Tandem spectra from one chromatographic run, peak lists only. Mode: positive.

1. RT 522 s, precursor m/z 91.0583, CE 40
[51.296] 9, [58.285] 9
[65.039] 100, [71.484] 10
[84.655] 9

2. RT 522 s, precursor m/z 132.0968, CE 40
[87.055] 4, [90.055] 100
[114.066] 3, [115.050] 2

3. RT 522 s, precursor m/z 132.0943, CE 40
[87.055] 4, [90.055] 100
[114.066] 3, [115.050] 2

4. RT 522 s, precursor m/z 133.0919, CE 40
[74.944] 1, [87.055] 2
[88.059] 5, [90.055] 51
[91.058] 100, [115.070] 3
[116.054] 3

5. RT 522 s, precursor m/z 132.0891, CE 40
[87.055] 4, [90.055] 100
[114.066] 3, [115.050] 2

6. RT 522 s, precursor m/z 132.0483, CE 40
[87.055] 4, [90.055] 100
[114.066] 3, [115.050] 2

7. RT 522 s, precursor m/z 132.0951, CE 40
[87.055] 4, [90.055] 100
[114.066] 3, [115.050] 2

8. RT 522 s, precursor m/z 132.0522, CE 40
[86.071] 1, [87.055] 5
[90.055] 100, [114.066] 4
[115.050] 2

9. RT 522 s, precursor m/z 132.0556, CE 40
[87.055] 4, [90.055] 100
[114.066] 3, [115.050] 2

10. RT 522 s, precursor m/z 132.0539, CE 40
[87.055] 4, [90.055] 100
[114.066] 3, [115.050] 2

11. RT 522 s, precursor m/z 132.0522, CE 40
[87.055] 4, [90.055] 100
[114.066] 3, [115.050] 2

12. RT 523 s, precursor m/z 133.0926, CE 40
[87.055] 2, [88.059] 4
[90.055] 55, [91.058] 100
[115.070] 3, [116.054] 2

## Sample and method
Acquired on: Thermo Q Exactive HF-X Orbitrap
Method: data-dependent MS/MS, positive mode
Run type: pooled QC
Sample: chromatography: HILIC; SeQuant ZIC- pHILIC (150 x 2.1mm,5um); material: Brain
Data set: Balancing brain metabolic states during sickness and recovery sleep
